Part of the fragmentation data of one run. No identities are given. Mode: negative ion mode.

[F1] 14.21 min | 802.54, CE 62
102.95   429
124.61   318
152.99   347
168.04   1247
183.02   300
206.99   306
209.00   274
224.03   535
224.06   776
242.98   255
255.22   6646
256.23   950
279.11   345
279.22   10000
280.19   259
280.23   2263
281.24   5522
282.24   308
283.26   416
303.22   916
304.23   285
384.99   291
390.97   286
448.30   246
467.29   282
478.96   283
509.97   360
510.96   260

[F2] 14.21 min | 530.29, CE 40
162.83   240
168.04   293
224.06   616
242.07   261
255.23   10000
256.23   2004
257.23   203
283.03   208
326.98   241
364.97   248
450.99   243

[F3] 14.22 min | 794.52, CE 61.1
152.99   320
163.39   202
168.04   2395
197.40   277
224.06   561
237.32   249
247.68   317
255.23   6743
256.23   2194
257.23   437
266.98   271
279.23   6885
280.17   302
280.23   1975
281.24   10000
282.24   1952
283.24   574
283.26   855
414.97   212
512.97   247
552.98   200

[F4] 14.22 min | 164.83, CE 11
115.00   775
116.99   3337
120.71   192
121.03   2430
121.88   355
122.92   805
123.99   388
141.02   1851
148.88   448
164.80   927
164.83   10000
164.99   370

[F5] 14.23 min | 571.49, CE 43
123.00   5991
128.89   7739
154.98   6846
159.09   7505
184.24   6069
192.97   7065
200.27   7417
228.98   7295
245.97   7383
260.97   7554
265.98   7393
267.00   5845
282.96   6177
292.99   7686
303.91   7964
316.98   7021
318.97   7031
320.98   7202
328.97   6377
330.99   5830
331.98   5981
364.97   10000
370.94   6069
370.98   5981
388.92   9536
426.96   5815
464.97   7671
514.97   9072

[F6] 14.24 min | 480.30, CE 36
152.99   401
159.01   329
161.44   318
168.04   893
192.99   356
224.05   619
225.06   305
228.98   324
234.04   395
242.96   466
255.22   10000
256.23   1852
257.24   326
262.98   303
272.97   357
272.99   396
283.02   317
296.99   331
314.98   325
318.98   406
322.97   296
327.99   294
338.99   347
350.97   297
354.98   300
362.98   405
382.98   327
440.97   573

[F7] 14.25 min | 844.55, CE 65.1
151.15   205
152.99   274
168.04   10000
169.04   421
224.06   736
259.24   427
279.23   666
281.24   367
283.26   4417
284.26   625
303.22   2002
304.23   564
305.20   312
305.24   1693
306.24   391
331.25   308
797.63   280

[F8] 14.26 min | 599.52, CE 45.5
156.93   10000
161.09   5518
168.04   8164
182.96   8755
182.99   5654
186.99   6641
205.13   6851
246.98   9180
248.99   5542
258.97   7236
286.98   6113
288.98   8643
289.00   7383
290.98   6929
313.97   5522
334.99   8647
345.95   5640
346.96   5864
366.96   8442
366.99   7227
373.99   6094
376.97   9458
378.97   5625
404.97   5972
415.98   5908
416.99   9258
426.96   6650
474.97   6304

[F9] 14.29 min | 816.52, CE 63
120.03   289
144.86   350
152.99   707
163.07   352
168.04   6108
177.09   285
204.98   341
224.06   1772
232.21   264
244.95   275
255.23   10000
256.23   1869
259.23   608
279.23   9766
280.23   1143
281.24   2505
282.25   354
283.26   1218
299.98   265
303.16   475
303.23   4941
304.22   1167
304.99   270
305.18   268
305.24   3628
306.25   715
307.25   347
412.99   255

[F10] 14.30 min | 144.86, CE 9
116.04   3396
116.90   3318
117.04   5483
119.00   1378
119.02   1746
126.01   3723
127.00   3677
144.86   10000
145.04   1209
145.17   1312

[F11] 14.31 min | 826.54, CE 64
132.99   699
142.98   458
152.99   481
168.04   4182
169.04   484
224.06   1956
232.94   566
255.19   989
255.23   7432
256.23   979
257.23   539
259.24   776
260.22   617
279.23   10000
280.23   520
281.21   564
281.24   2369
283.26   1648
303.22   4541
304.23   814
305.24   5420
306.25   662
307.26   844
309.97   458
329.24   542
510.95   468
524.98   482
550.96   593

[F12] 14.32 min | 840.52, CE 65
123.11   520
133.10   472
135.11   517
152.99   826
168.04   4917
169.02   493
220.96   456
224.06   2051
237.19   589
255.23   10000
256.23   1090
266.97   561
272.98   662
279.22   1276
281.20   817
281.24   2483
283.25   2715
301.21   441
303.22   4299
305.24   880
329.24   649
388.97   440
440.97   498
444.97   483
466.96   500
500.97   490
527.95   486
536.97   511

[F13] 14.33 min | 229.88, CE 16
116.97   1427
116.99   2871
121.00   920
141.86   2786
143.86   3877
144.99   1238
149.89   3823
150.89   920
151.89   1109
160.98   900
164.99   1455
166.99   1311
170.89   818
176.90   2371
177.89   1109
182.97   826
185.00   862
185.87   10000
186.87   2407
187.87   9326
189.87   801
190.99   1967
204.98   918
210.98   1675
211.86   3596
212.87   2788
213.87   3140
229.87   2153

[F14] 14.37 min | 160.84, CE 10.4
110.55   1078
118.03   2725
142.98   747
143.85   1055
160.81   3911
160.84   10000
160.99   635
161.04   415

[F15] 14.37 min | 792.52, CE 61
152.99   227
168.04   1826
169.05   225
224.06   509
255.23   7358
256.23   847
279.23   10000
280.23   2264
281.24   3323
282.24   666

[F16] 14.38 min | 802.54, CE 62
168.04   1199
171.00   329
224.06   567
226.99   299
246.99   246
255.22   7114
256.23   1230
257.23   446
279.18   1337
279.23   10000
280.23   3584
280.95   253
281.24   4800
282.24   831
286.21   296
301.20   282
303.19   331
303.23   288
305.24   339
306.23   365
316.98   274
322.96   334
364.97   240
377.24   280
384.00   317
466.32   293
468.97   306
524.97   316

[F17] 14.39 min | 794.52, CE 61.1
108.98   226
152.99   264
168.00   218
168.04   2266
224.06   1030
242.07   313
255.23   6050
256.23   1733
257.23   246
279.23   6133
280.23   2334
281.24   10000
282.24   2125
283.26   455
326.97   228
352.98   235
384.98   219
458.97   261
531.97   221
720.39   223

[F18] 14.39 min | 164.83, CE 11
108.01   3240
116.99   4392
122.99   970
124.01   3726
136.99   1331
164.83   10000
164.90   3364
164.98   4736
165.05   1132

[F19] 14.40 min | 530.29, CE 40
112.39   202
152.99   483
168.04   321
224.06   1432
242.08   255
255.23   10000
256.23   1897
290.98   288
340.98   227
421.95   237

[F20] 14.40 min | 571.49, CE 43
107.00   5703
108.99   10000
128.99   5542
144.86   5220
164.83   4971
178.32   6553
208.98   5483
246.96   5483
278.01   4517
280.98   4617
286.99   4607
311.01   5684
338.99   4688
340.99   4495
352.98   4731
356.96   4951
364.98   6768
366.97   6963
368.99   4712
374.97   6504
378.94   5210
378.98   6128
381.00   6636
386.99   4866
414.97   5063
434.98   5801
444.99   4675
447.95   5171

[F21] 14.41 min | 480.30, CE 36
112.98   364
182.98   597
216.99   507
224.06   721
225.07   451
229.00   404
240.98   531
255.18   1097
255.23   10000
256.20   479
256.23   2847
266.96   638
268.97   401
273.08   459
283.26   699
292.95   387
304.98   364
314.98   359
316.98   550
328.98   486
332.97   432
334.96   482
338.98   540
352.98   923
354.94   388
362.98   357
400.98   815
402.97   444

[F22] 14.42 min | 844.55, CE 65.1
128.20   362
152.97   212
168.04   10000
169.04   474
205.19   214
224.04   325
224.06   1075
255.22   454
256.23   338
257.98   200
259.24   275
278.98   229
279.19   220
279.23   666
281.24   558
283.26   5278
284.26   1171
303.18   620
303.23   2174
304.23   524
305.24   2140
306.24   466
307.26   228
309.27   239

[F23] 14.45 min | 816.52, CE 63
132.01   232
134.02   271
151.14   227
168.04   2747
194.98   272
205.00   227
205.19   266
215.71   266
219.00   208
224.06   884
231.17   267
232.21   249
255.23   10000
256.23   992
259.24   369
279.23   9595
280.20   327
280.23   1252
281.24   2294
283.25   1241
303.22   3071
304.23   793
305.24   4519
306.24   727
307.26   481
452.97   261
560.97   224
769.61   262

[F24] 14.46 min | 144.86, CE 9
102.05   7285
104.99   6885
115.83   1547
124.99   1033
139.45   1533
143.20   2301
144.86   10000

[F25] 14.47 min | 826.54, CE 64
152.98   640
159.00   444
168.04   4365
209.02   554
221.68   461
224.07   2455
238.99   518
255.23   9414
256.23   1692
259.23   555
279.18   574
279.22   10000
281.24   3430
282.24   508
283.22   698
283.25   1009
286.80   508
303.22   5161
304.18   694
304.22   459
305.24   6094
306.24   988
331.24   495
352.98   594
355.97   481
492.33   461
552.96   489
557.97   492

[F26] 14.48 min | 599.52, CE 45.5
158.83   4739
168.03   4824
204.99   6084
213.00   5308
221.11   10000
240.98   4668
242.13   5625
266.98   7910
304.98   5659
308.03   5356
316.98   5068
320.98   5728
332.96   5615
337.94   5264
342.96   5786
350.98   8735
352.97   4680
356.97   7148
358.97   4866
376.95   5557
376.98   8057
390.97   5293
396.98   6821
397.93   5732
398.97   4993
404.94   5415
413.99   5557
482.96   4536

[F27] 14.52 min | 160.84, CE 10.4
118.02   1716
142.99   3433
143.01   1559
143.84   570
143.86   1917
160.84   10000

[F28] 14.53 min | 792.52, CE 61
107.37   216
152.99   256
168.04   1671
169.04   325
224.06   635
253.21   349
255.23   5479
256.23   767
279.22   10000
280.19   341
280.23   1453
281.24   3694
282.24   520

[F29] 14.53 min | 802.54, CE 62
118.99   257
133.26   283
152.99   435
162.84   260
168.02   1129
168.04   1366
169.04   268
224.06   712
255.23   6587
256.23   1144
279.23   10000
280.18   353
280.23   2000
281.20   908
281.24   4668
282.24   523
303.22   533
305.24   439
307.25   301
387.94   267
388.97   212
401.99   463
411.99   297
425.97   310
440.95   293
449.00   324
450.98   311
456.96   214

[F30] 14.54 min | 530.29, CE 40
144.99   219
152.99   227
168.04   539
224.06   1010
242.07   206
255.23   10000
256.23   1594
308.99   230
314.98   215

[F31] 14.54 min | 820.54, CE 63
152.99   360
168.04   5337
169.04   393
224.06   504
255.23   1382
256.23   285
279.23   10000
280.23   3008
281.24   1870
282.24   299
283.20   226
283.26   5093
284.26   691
305.13   307
305.24   531
307.25   556
309.27   229

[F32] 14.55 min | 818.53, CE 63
152.98   289
155.60   224
168.04   4805
169.04   280
224.06   573
255.23   2369
256.23   481
279.22   10000
280.23   1936
281.24   1930
282.24   393
283.26   4070
284.22   251
284.26   571
303.23   634
305.24   2695
306.24   462
307.26   720

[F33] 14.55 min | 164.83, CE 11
108.02   3945
109.00   1996
116.99   10000
120.93   1254
122.88   2964
123.05   4253
123.99   2971
124.01   4197
129.01   2678
129.87   4314
133.02   2703
164.83   8994
165.00   3870
165.15   2202

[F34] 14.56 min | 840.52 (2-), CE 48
162.83   446
168.04   4290
177.14   511
214.97   526
224.06   1155
225.07   663
229.19   741
255.23   10000
256.23   1855
259.24   553
279.19   647
279.23   1672
281.24   2590
283.24   2898
284.24   756
303.18   1022
303.23   5854
304.23   878
305.21   571
305.24   998
327.17   575
327.22   6025
328.23   2036
329.23   1416
402.98   425
416.99   421
480.30   1465
793.61   767

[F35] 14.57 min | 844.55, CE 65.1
131.08   228
168.04   10000
169.04   906
224.06   429
255.23   377
259.24   257
279.23   801
280.23   204
281.24   488
283.26   4993
284.26   865
285.22   240
303.22   2128
304.21   264
304.23   364
305.18   219
305.24   2888
306.25   334
307.25   260

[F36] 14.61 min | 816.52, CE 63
109.56   740
112.97   251
152.99   332
168.04   4946
205.19   463
224.06   1711
231.18   229
255.23   9775
256.20   426
256.23   1440
259.23   752
269.24   343
279.23   10000
280.23   869
281.24   1648
282.24   264
283.25   1178
303.17   618
303.22   4717
304.19   371
304.23   986
305.20   782
305.24   3569
306.24   915
307.25   468
330.99   281
380.96   261
528.21   237

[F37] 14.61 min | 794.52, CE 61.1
118.99   229
121.03   396
126.05   209
131.93   208
152.99   598
168.04   2405
169.04   219
171.69   237
206.05   287
224.06   1101
255.18   825
255.23   5972
256.23   983
257.23   265
264.23   308
279.19   987
279.23   5654
280.18   437
280.23   2661
281.24   10000
282.24   2112
283.25   740
284.26   297
308.99   215
347.97   226
352.96   249
531.00   208
755.06   202

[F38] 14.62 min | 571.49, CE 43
156.98   4468
180.98   5439
181.83   4558
182.03   4500
204.97   4216
272.96   4656
288.98   4402
290.98   10000
292.93   4446
294.99   4888
295.03   5024
304.95   5303
306.01   7637
338.95   4805
340.98   8154
347.99   4382
353.99   7407
358.98   6797
359.00   5488
376.97   7778
387.97   4204
391.96   4150
396.96   4260
396.99   4534
404.97   6870
414.95   4189
416.98   7446
464.96   7290

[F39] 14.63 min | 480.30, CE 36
141.01   931
152.99   428
168.04   328
206.99   442
224.06   838
242.08   273
255.22   10000
256.23   1851
269.97   311
278.98   319
284.98   283
290.98   753
298.98   356
299.01   289
301.00   305
318.98   360
319.96   271
326.96   303
334.97   359
352.96   267
356.97   459
358.97   323
372.98   289
380.97   399
420.98   282
440.95   643
440.98   504
462.95   284

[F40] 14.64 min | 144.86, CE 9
104.99   1444
106.98   709
117.03   933
125.00   4939
144.85   6113
144.87   10000
144.90   284
144.97   1399
145.12   379

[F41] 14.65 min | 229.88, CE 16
104.99   2158
116.98   2052
125.87   1326
140.99   1311
141.86   2666
143.86   4614
149.88   3049
149.89   3037
152.90   1373
160.98   1321
175.90   1260
176.90   2241
182.98   2678
183.98   1272
185.87   10000
186.87   3779
187.87   9126
189.09   1034
190.96   1054
190.99   1938
194.91   1351
201.98   1433
210.98   1991
211.00   1742
211.87   3076
212.86   2377
213.86   3381
229.88   1860

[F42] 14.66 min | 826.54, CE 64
168.04   5547
177.03   486
224.06   884
242.98   521
255.23   8916
256.22   1039
256.23   1066
259.24   1307
279.23   10000
280.22   449
280.23   774
281.23   1931
282.24   584
283.25   2279
303.22   5347
304.23   1522
305.24   3904
306.25   823
314.97   507
404.97   438
418.95   445
424.98   648
449.98   428
508.96   445
512.96   533
526.97   617
579.96   476
592.24   439

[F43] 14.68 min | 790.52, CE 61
168.04   964
224.06   509
255.23   4485
256.23   450
279.23   10000
280.23   1161
281.24   958

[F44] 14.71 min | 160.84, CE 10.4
125.87   441
142.99   632
144.84   826
160.81   2666
160.84   10000
161.06   675

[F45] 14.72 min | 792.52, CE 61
152.99   277
168.04   1642
224.06   716
255.22   6538
256.23   1425
279.22   10000
280.23   2416
281.24   3594
282.23   365
282.25   385
283.26   208

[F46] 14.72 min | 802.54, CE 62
102.95   342
116.99   202
163.01   204
168.01   267
168.04   1205
224.04   266
224.06   850
241.20   219
255.23   5767
256.23   717
279.23   10000
280.22   1211
281.24   4275
282.23   525
282.24   695
303.21   452
303.23   504
305.24   286
328.98   208
340.98   205
372.98   218
387.02   238
400.97   242
459.97   271
586.96   286

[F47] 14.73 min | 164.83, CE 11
106.02   264
114.99   1074
117.14   1110
118.91   1123
122.93   3674
126.98   1208
139.03   1965
146.99   629
164.72   189
164.83   10000
165.19   378

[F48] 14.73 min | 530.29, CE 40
152.99   314
168.04   211
171.00   284
206.98   205
224.05   444
224.06   605
254.98   222
255.23   10000
256.23   1986
257.24   249
278.98   205
318.01   215
340.97   228

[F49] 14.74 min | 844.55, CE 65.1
102.95   249
121.12   296
135.00   230
144.86   238
152.99   303
168.04   10000
169.04   687
224.06   1193
255.23   437
256.23   422
259.23   467
262.00   234
279.22   637
281.24   714
283.25   5503
284.26   1566
285.21   205
303.22   3145
304.23   787
305.24   3042
306.24   571
307.25   450
329.97   204
482.98   243
536.93   236
562.95   206
628.98   228
797.64   302

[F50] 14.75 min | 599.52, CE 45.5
140.92   3579
141.84   3735
146.98   4443
166.98   3850
168.98   3413
221.10   4158
223.00   3950
236.97   3547
271.98   3142
309.98   4851
325.28   3142
338.98   4363
340.98   10000
352.98   3315
355.01   5781
374.96   3171
376.97   9204
401.98   3958
410.98   3777
412.98   4636
426.98   3684
431.97   3838
436.03   3269
452.97   4536
454.97   4248
469.99   3354
508.18   4851
540.96   3345

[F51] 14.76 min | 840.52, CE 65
130.99   414
149.13   436
168.04   5288
171.10   483
177.16   1281
224.06   1687
229.19   418
231.20   511
251.20   580
255.16   788
255.23   10000
256.20   579
256.23   1827
259.23   695
279.22   572
281.24   1603
283.22   921
283.26   2524
303.22   1882
311.97   477
327.22   536
329.23   445
331.26   604
390.98   408
400.97   527
413.98   407
472.95   433
512.96   424

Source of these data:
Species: Homo sapiens
Instrument: Agilent 6550 QTOF
Method: RPLC negative mode
Material: follicular fluid
Run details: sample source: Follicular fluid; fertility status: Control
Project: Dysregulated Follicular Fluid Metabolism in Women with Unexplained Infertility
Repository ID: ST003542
